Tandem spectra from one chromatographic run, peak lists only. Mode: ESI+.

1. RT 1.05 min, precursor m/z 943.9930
peaks = [(565.918,7),(587.462,8),(610.015,7),(651.425,6),(654.990,8),(657.987,7),(676.268,8),(677.957,9),(700.009,7),(725.726,9),(764.697,6),(767.195,4),(767.719,4),(776.667,5),(787.702,5),(868.782,5),(888.080,3),(902.012,7),(902.108,7),(943.994,100)]

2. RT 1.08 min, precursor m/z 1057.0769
peaks = [(406.933,13),(551.928,18),(640.840,6),(641.360,12),(651.990,8),(660.028,11),(677.448,14),(721.807,12),(737.042,9),(763.029,8),(823.152,6),(879.873,7),(890.687,10),(898.955,12),(914.099,9),(922.016,21),(923.022,13),(943.988,100),(944.142,5),(944.989,43),(946.044,9),(946.731,5),(946.988,6),(995.948,10),(1013.906,7),(1021.905,13)]

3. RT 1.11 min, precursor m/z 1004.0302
peaks = [(232.058,11),(356.062,10),(414.119,6),(576.163,11),(592.027,11),(616.663,11),(663.932,6),(670.988,8),(680.125,13),(684.022,8),(690.981,5),(696.015,11),(706.516,9),(711.261,10),(714.943,11),(727.805,10),(739.892,8),(746.077,12),(757.732,11),(757.885,10),(765.928,10),(774.966,15),(791.905,13),(792.938,10),(802.816,9),(805.698,12),(809.853,15),(865.111,8),(869.129,7),(922.080,10),(943.993,100),(944.068,8),(944.878,7),(946.021,9),(951.552,7),(978.952,5)]

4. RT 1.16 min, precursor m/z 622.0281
peaks = [(243.916,5),(250.040,8),(259.047,6),(322.051,4),(331.956,6),(333.945,7),(351.957,11),(369.008,8),(384.072,7),(385.415,11),(394.979,7),(397.946,8),(412.010,4),(415.966,4),(416.998,7),(427.200,4),(478.986,12),(487.259,6),(488.689,3),(489.325,4),(496.067,8),(497.169,5),(504.986,7),(525.972,3),(534.129,9),(535.956,4),(539.998,39),(555.884,4),(569.161,6),(622.024,100)]

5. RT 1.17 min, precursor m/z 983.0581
peaks = [(441.977,12),(447.894,7),(451.191,12),(493.084,6),(494.152,8),(534.849,9),(540.170,10),(564.760,5),(564.843,5),(639.052,5),(666.227,7),(686.509,12),(702.515,8),(703.111,5),(732.877,4),(739.835,4),(772.835,7),(778.994,8),(789.125,9),(816.867,7),(816.989,6),(845.024,6),(847.878,6),(877.970,7),(922.008,100),(923.000,24),(923.072,6),(924.018,11),(944.012,16),(980.991,6)]

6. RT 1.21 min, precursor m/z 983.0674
peaks = [(227.019,13),(293.176,10),(355.068,14),(459.105,15),(571.683,9),(579.783,9),(604.914,15),(618.823,9),(646.918,9),(658.854,7),(668.020,8),(669.868,15),(673.955,6),(679.986,10),(687.994,22),(692.044,15),(692.749,7),(698.819,15),(722.159,14),(730.815,6),(757.931,6),(776.945,10),(782.618,8),(812.817,9),(816.469,13),(828.770,9),(841.825,8),(851.945,9),(877.847,10),(885.859,8),(922.015,100),(922.690,6),(923.014,44),(943.988,17),(944.965,8),(953.957,9)]

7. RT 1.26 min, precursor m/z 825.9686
peaks = [(173.099,14),(276.998,12),(348.724,5),(352.984,6),(353.328,6),(447.906,6),(465.166,7),(482.061,9),(508.807,6),(526.938,9),(537.936,9),(565.217,14),(572.037,6),(573.854,6),(589.048,7),(619.056,6),(621.869,9),(662.040,12),(688.131,5),(690.916,6),(692.920,7),(693.844,8),(693.956,5),(699.648,10),(725.695,5),(734.887,9),(752.919,6),(763.382,10),(822.014,7),(822.037,9),(823.036,6),(825.966,100)]

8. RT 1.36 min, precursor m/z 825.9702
peaks = [(491.301,20),(519.742,12),(530.876,7),(578.548,5),(588.808,9),(608.932,8),(654.752,11),(666.638,5),(683.838,7),(684.863,8),(689.053,6),(693.963,16),(695.882,7),(706.988,16),(823.000,17),(825.968,100)]

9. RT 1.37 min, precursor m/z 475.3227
peaks = [(202.010,12),(231.053,12),(236.080,5),(249.159,100),(250.168,26),(252.075,7),(269.183,16),(304.984,15),(319.369,5),(373.448,15),(399.974,10),(410.815,14),(440.138,9),(461.967,15)]

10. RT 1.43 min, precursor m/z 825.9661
peaks = [(266.180,20),(408.948,8),(466.908,6),(541.229,5),(551.936,7),(555.018,11),(563.888,9),(565.029,6),(582.809,6),(600.822,8),(602.793,8),(607.722,8),(609.762,10),(618.737,6),(619.089,5),(636.835,6),(649.085,13),(667.659,11),(670.892,11),(691.040,12),(694.946,7),(695.951,10),(698.188,6),(751.165,7),(769.294,5),(822.762,5),(823.035,11),(825.965,100)]

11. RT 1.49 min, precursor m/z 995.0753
peaks = [(413.915,15),(432.935,17),(446.922,13),(512.870,9),(603.609,10),(608.254,15),(641.963,18),(656.571,10),(660.769,11),(676.886,9),(697.882,5),(751.705,18),(765.006,10),(790.732,9),(826.731,8),(829.809,7),(840.974,7),(854.168,6),(856.905,13),(861.487,10),(880.802,6),(913.220,6),(921.911,17),(922.000,100),(923.019,20),(923.650,5),(925.090,10)]

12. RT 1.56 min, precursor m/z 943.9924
peaks = [(203.029,7),(302.042,8),(309.173,5),(401.420,6),(451.494,6),(456.979,6),(467.879,3),(482.979,8),(498.501,10),(542.650,4),(552.002,5),(591.244,4),(608.830,4),(610.754,2),(621.777,4),(641.079,8),(673.649,6),(685.498,5),(696.065,2),(714.961,4),(730.098,6),(732.016,6),(770.004,4),(788.803,3),(834.417,5),(870.337,3),(879.920,4),(928.120,3),(943.991,100)]

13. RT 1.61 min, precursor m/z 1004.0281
peaks = [(175.036,10),(424.470,5),(437.884,6),(438.923,7),(471.568,13),(547.934,4),(620.945,5),(643.012,6),(668.936,8),(690.562,6),(720.790,6),(729.974,6),(731.952,9),(768.473,9),(783.470,10),(795.895,10),(922.038,6),(943.497,7),(943.997,100),(944.977,12),(945.051,6),(988.224,6)]

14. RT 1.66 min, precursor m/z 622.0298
peaks = [(253.977,3),(274.945,3),(321.097,6),(330.200,8),(346.985,9),(353.948,7),(360.945,5),(408.485,8),(416.798,6),(446.872,12),(476.370,6),(477.996,7),(478.970,6),(486.748,4),(489.830,7),(514.809,7),(520.012,7),(539.887,6),(539.996,14),(558.021,5),(622.029,100)]

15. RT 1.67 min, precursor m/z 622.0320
peaks = [(291.078,5),(297.150,10),(311.193,5),(356.848,6),(361.122,5),(365.928,5),(374.928,10),(382.087,3),(385.042,10),(391.127,5),(393.976,5),(395.859,5),(417.185,6),(425.911,4),(428.877,6),(428.955,5),(433.899,10),(442.910,7),(458.978,5),(465.137,6),(472.909,7),(472.955,8),(475.156,6),(475.992,14),(476.988,4),(479.225,3),(499.117,5),(506.943,6),(538.543,3),(540.011,11),(541.022,14),(559.012,6),(605.568,5),(616.855,4),(622.025,100)]

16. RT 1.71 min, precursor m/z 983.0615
peaks = [(301.070,12),(456.832,7),(526.518,6),(618.811,9),(630.939,7),(632.830,7),(662.709,9),(674.368,12),(677.837,8),(702.540,7),(702.970,11),(708.136,6),(734.852,7),(744.872,10),(750.808,8),(781.748,10),(806.900,4),(922.004,100),(922.988,13),(923.060,6),(943.998,35),(980.016,5)]

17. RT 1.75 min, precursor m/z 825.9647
peaks = [(203.064,25),(241.030,16),(307.010,18),(380.006,18),(541.148,12),(579.896,13),(598.791,11),(605.736,6),(605.965,11),(606.890,14),(616.807,10),(620.120,8),(626.873,19),(640.213,9),(644.763,13),(652.554,9),(663.101,10),(667.766,10),(681.986,6),(693.966,16),(694.924,13),(707.067,8),(713.755,9),(822.008,16),(825.959,100)]

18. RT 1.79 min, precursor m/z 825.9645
peaks = [(259.956,11),(290.992,12),(316.967,19),(325.158,17),(435.142,9),(508.926,8),(522.890,6),(525.893,10),(551.722,11),(555.137,6),(568.758,18),(576.821,5),(577.970,8),(581.932,8),(606.697,5),(617.990,12),(626.877,14),(640.821,8),(687.011,7),(695.933,7),(697.958,5),(706.791,8),(728.430,14),(744.695,8),(770.270,5),(825.964,100)]

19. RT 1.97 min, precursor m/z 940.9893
peaks = [(323.018,32),(367.007,90),(395.486,55),(407.477,88),(424.484,89),(442.472,54),(447.259,39),(474.806,48),(598.937,54),(632.682,50),(640.902,98),(657.965,44),(678.725,35),(684.678,38),(702.791,30),(716.489,36),(733.086,70),(742.508,62),(743.098,43),(748.186,62),(754.126,34),(777.177,27),(789.987,50),(812.607,41),(819.009,31),(848.276,32),(861.360,38),(902.004,100),(902.977,40),(922.047,55)]

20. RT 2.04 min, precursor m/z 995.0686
peaks = [(288.085,11),(531.506,5),(569.008,11),(578.228,17),(634.819,10),(668.819,9),(675.130,11),(691.652,6),(772.735,18),(773.687,8),(789.997,12),(820.747,10),(839.991,5),(857.468,21),(871.881,10),(881.974,10),(893.004,6),(922.006,100),(922.109,8)]

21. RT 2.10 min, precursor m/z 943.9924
peaks = [(342.032,6),(349.950,4),(362.077,4),(404.439,4),(421.965,5),(424.479,7),(586.993,3),(588.750,4),(590.938,3),(611.912,5),(716.983,3),(747.332,3),(786.799,2),(811.268,4),(824.146,6),(903.033,3),(922.013,3),(929.468,2),(943.993,100)]

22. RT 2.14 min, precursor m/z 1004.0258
peaks = [(404.187,7),(476.856,10),(514.420,6),(573.114,5),(595.743,6),(615.970,9),(642.930,5),(648.803,5),(673.918,4),(677.458,13),(704.805,7),(717.551,9),(742.828,9),(746.844,4),(755.807,5),(759.140,8),(768.844,8),(787.928,4),(816.614,6),(857.118,11),(860.780,5),(870.161,9),(892.822,5),(922.016,9),(943.986,100),(944.058,8),(944.285,6),(944.438,5),(944.986,17)]

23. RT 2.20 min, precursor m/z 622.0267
peaks = [(190.020,13),(253.128,13),(370.963,13),(379.811,12),(391.961,19),(410.866,8),(415.822,13),(427.878,6),(430.881,10),(451.976,16),(463.018,9),(477.997,10),(482.145,13),(504.786,12),(511.966,12),(521.075,19),(529.861,5),(539.995,30),(558.025,11),(558.303,13),(567.954,11),(580.182,6),(597.271,11),(603.289,10),(622.029,100)]

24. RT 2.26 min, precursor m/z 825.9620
peaks = [(301.104,10),(499.825,7),(540.980,12),(551.359,18),(575.129,12),(595.833,12),(611.877,8),(627.865,10),(637.945,17),(642.717,9),(643.867,14),(644.801,12),(675.165,15),(693.988,15),(695.941,9),(727.184,7),(747.014,7),(770.978,10),(823.029,13),(824.016,13),(825.964,100)]

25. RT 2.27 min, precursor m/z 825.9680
peaks = [(354.089,8),(371.099,10),(397.076,5),(412.986,13),(476.189,12),(502.841,12),(502.992,5),(512.907,11),(519.582,12),(522.910,9),(541.126,12),(547.078,7),(548.775,8),(552.450,15),(574.035,6),(591.962,18),(597.832,7),(605.812,14),(619.878,10),(623.614,13),(628.864,7),(649.032,7),(660.718,6),(672.903,6),(710.074,12),(754.956,15),(771.372,9),(822.012,14),(824.075,7),(825.967,100)]

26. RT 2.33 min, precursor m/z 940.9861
peaks = [(260.044,74),(395.986,56),(398.016,84),(401.027,81),(507.504,96),(520.467,91),(522.999,76),(535.111,51),(535.544,70),(546.014,52),(560.703,41),(566.015,66),(607.122,85),(609.163,38),(630.167,69),(648.836,73),(648.872,59),(694.222,68),(710.119,100),(710.599,71),(723.967,29),(724.788,42),(751.255,80),(753.008,54),(770.931,67),(784.985,40),(822.354,53),(836.812,54),(848.969,44),(902.017,60),(907.016,32)]

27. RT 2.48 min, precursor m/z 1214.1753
peaks = [(215.124,11),(275.160,12),(289.136,11),(291.159,35),(292.162,17),(293.172,100),(294.172,12),(301.072,38),(301.244,9),(342.127,11),(367.256,6),(377.082,11),(390.712,6),(391.253,10),(531.017,4),(542.183,14),(589.277,9),(624.654,9),(731.021,11),(763.029,5),(831.985,8),(835.952,8),(878.193,6),(899.873,15),(908.083,5),(930.039,4),(943.992,52),(945.007,11),(946.023,9),(966.995,5),(979.424,4),(979.937,7),(1083.047,6),(1108.385,6),(1117.161,8)]

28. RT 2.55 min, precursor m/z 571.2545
peaks = [(189.939,8),(230.106,9),(237.106,9),(243.132,12),(244.092,8),(250.922,11),(263.144,10),(271.168,10),(293.095,7),(293.168,48),(294.105,21),(295.114,8),(297.154,10),(301.072,100),(302.074,16),(332.973,5),(341.068,12),(342.013,12),(362.037,7),(366.898,9),(371.019,9),(386.778,5),(388.010,10),(401.092,5),(419.230,9),(421.004,8),(452.104,8),(465.097,6),(471.551,14),(491.046,8)]

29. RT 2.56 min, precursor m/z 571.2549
peaks = [(196.060,7),(219.078,4),(237.003,4),(252.133,7),(260.074,6),(289.044,7),(291.089,7),(293.170,36),(294.177,9),(301.073,100),(302.082,16),(303.067,7),(321.103,6),(323.072,4),(324.057,6),(335.045,5),(336.131,6),(337.199,11),(340.889,8),(352.988,7),(358.819,6),(362.014,9),(370.664,6),(372.140,9),(375.028,6),(378.939,8),(385.344,4),(388.857,6),(392.882,6),(426.934,6),(440.915,6),(472.059,5),(476.228,6),(498.076,6),(565.970,5)]

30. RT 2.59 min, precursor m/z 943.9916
peaks = [(279.089,13),(301.069,16),(323.057,12),(331.024,9),(366.426,10),(383.944,8),(405.910,5),(423.023,5),(433.477,8),(438.927,5),(446.185,8),(470.662,7),(481.863,5),(503.084,5),(509.066,8),(587.101,10),(587.367,10),(615.928,7),(629.467,7),(630.007,5),(635.985,7),(637.028,8),(643.959,7),(665.048,5),(666.577,8),(707.743,6),(710.961,6),(725.094,9),(788.714,5),(818.765,6),(825.310,5),(845.919,8),(902.040,5),(922.122,6),(922.996,6),(943.995,100)]

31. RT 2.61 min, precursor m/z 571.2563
peaks = [(293.171,42),(294.177,13),(301.073,100),(302.079,14),(309.949,5),(319.087,5),(322.050,4),(391.042,4),(439.117,4)]

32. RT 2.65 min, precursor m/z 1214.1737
peaks = [(291.152,6),(293.173,100),(294.172,13),(943.996,13),(948.661,5)]

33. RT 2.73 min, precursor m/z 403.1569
peaks = [(167.086,4),(213.074,33),(214.082,5),(218.079,5),(220.097,100),(221.097,22),(237.140,5),(254.068,6),(261.165,6),(269.134,4),(280.007,4),(354.168,4),(366.917,4),(390.141,6),(393.124,4)]

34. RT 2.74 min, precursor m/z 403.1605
peaks = [(213.070,15),(220.097,100),(221.104,12),(293.136,4),(351.164,5)]

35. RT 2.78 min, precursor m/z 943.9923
peaks = [(260.092,7),(333.013,12),(381.098,6),(393.969,8),(401.466,8),(407.024,6),(413.120,8),(434.994,10),(442.475,12),(462.072,6),(476.999,5),(479.479,7),(499.157,7),(568.587,9),(624.067,6),(630.052,7),(653.018,7),(659.839,8),(665.545,6),(677.967,6),(683.767,7),(696.702,11),(709.155,6),(718.774,7),(719.109,5),(733.900,7),(744.529,7),(759.948,7),(765.562,8),(778.125,6),(784.787,11),(789.972,5),(830.687,7),(901.990,5),(936.505,9),(943.987,100)]

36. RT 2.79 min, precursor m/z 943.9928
peaks = [(252.071,7),(345.070,6),(346.103,8),(418.982,4),(451.479,10),(467.110,5),(503.247,9),(507.498,10),(527.145,5),(553.089,7),(559.120,5),(587.070,7),(589.569,8),(617.068,7),(639.941,4),(650.107,5),(658.006,7),(667.051,5),(682.189,5),(685.992,5),(694.981,4),(697.052,6),(699.003,5),(699.159,5),(706.950,9),(717.204,4),(727.061,5),(764.115,9),(769.987,4),(797.693,5),(805.903,4),(809.220,5),(870.999,5),(875.449,5),(902.017,11),(943.994,100)]

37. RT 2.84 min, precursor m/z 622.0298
peaks = [(193.102,5),(208.069,6),(247.002,8),(295.151,11),(299.164,7),(301.222,7),(356.169,9),(387.099,10),(393.140,4),(393.974,5),(417.968,8),(429.017,4),(430.141,8),(452.074,8),(457.975,8),(477.977,9),(492.727,5),(538.011,7),(540.006,17),(549.004,4),(550.562,6),(553.168,7),(603.139,5),(605.234,7),(622.030,100)]

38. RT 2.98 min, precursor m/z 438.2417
peaks = [(185.093,37),(201.185,18),(220.014,16),(248.943,24),(251.095,20),(256.104,20),(258.866,15),(261.116,20),(271.009,18),(274.207,26),(279.075,20),(294.109,10),(303.179,17),(319.194,21),(321.946,8),(326.933,22),(355.700,16),(359.977,27),(370.957,9),(376.893,19),(395.121,17),(413.198,21),(418.117,20),(438.240,100)]

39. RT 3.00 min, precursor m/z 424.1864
peaks = [(178.047,4),(180.984,7),(195.085,5),(205.094,10),(215.144,4),(220.096,7),(220.128,5),(221.094,6),(226.936,5),(230.936,4),(237.752,4),(239.079,3),(244.061,3),(244.140,4),(249.094,6),(271.108,4),(276.089,5),(279.834,10),(285.087,5),(293.161,5),(317.075,5),(322.050,3),(323.027,6),(328.031,6),(331.089,4),(331.218,6),(355.115,5),(390.213,4),(424.188,100)]

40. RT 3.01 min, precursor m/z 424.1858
peaks = [(178.051,17),(193.110,7),(201.124,3),(204.088,13),(212.020,6),(212.035,6),(213.118,4),(214.923,6),(220.095,30),(222.988,3),(226.106,5),(243.081,5),(246.034,4),(257.136,5),(258.896,6),(260.080,7),(277.950,7),(282.977,6),(292.997,4),(296.127,5),(300.973,7),(307.145,6),(308.174,4),(336.101,4),(338.205,2),(363.127,4),(367.993,4),(387.183,3),(424.186,100)]

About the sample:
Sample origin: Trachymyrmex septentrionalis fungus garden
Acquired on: maXis
Run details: method: C18 reversed phase, ESI, maXis Q-TOF; extract: dichloromethane/methanol; material: fungus garden
Data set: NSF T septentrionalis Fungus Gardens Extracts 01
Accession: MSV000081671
